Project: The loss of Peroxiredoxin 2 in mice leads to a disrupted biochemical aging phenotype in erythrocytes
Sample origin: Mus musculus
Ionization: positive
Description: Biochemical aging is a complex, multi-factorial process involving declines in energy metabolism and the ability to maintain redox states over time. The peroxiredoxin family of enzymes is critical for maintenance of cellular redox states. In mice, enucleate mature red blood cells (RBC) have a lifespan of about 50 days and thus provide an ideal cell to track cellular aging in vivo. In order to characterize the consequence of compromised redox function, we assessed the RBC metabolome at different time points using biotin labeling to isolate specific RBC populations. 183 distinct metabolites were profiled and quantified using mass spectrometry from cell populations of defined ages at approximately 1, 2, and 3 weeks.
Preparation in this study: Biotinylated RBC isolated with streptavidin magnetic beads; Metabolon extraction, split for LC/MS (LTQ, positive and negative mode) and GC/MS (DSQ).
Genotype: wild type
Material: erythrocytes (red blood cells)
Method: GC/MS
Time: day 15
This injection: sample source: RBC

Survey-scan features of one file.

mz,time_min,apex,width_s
133.1,11.93,3.1e5,1
73.0,12.02,9.8e5,2
147.1,12.02,4.3e5,3
72.5,12.02,2.9e5,2
117.2,12.06,3.4e5,1
129.0,12.06,2.9e5,1
75.0,12.07,4.7e5,2
73.0,12.16,1.8e6,1
117.0,12.16,1.4e6,1
75.0,12.16,8.4e5,1
341.3,12.16,7.5e5,1
145.1,12.16,6.0e5,1
129.1,12.16,3.7e5,2
132.2,12.16,3.6e5,1
55.1,12.16,3.1e5,1
92.1,12.41,3.7e6,1
91.1,12.41,2.8e6,1
302.3,12.41,6.4e5,2
57.1,12.41,4.6e5,1
105.1,12.41,3.2e5,1
133.1,12.41,3.1e5,1
75.1,12.59,4.2e5,2
330.3,13.07,6.4e5,1
105.1,13.07,3.8e5,1
133.1,13.07,3.6e5,1
92.1,13.07,3.9e6,1
91.1,13.07,2.3e6,1
57.1,13.07,4.7e5,1
55.1,13.07,3.7e5,1
361.3,13.34,3.1e5,1
72.5,13.99,3.0e5,1
206.4,14.42,4.3e5,3
280.7,14.44,3.4e5,2
206.5,14.56,5.1e5,3
280.5,14.60,2.8e5,3
133.0,14.66,4.9e5,1
119.0,14.66,4.8e5,1
333.4,14.71,1.8e6,1
374.4,14.71,1.6e6,1
359.4,14.71,1.4e6,1
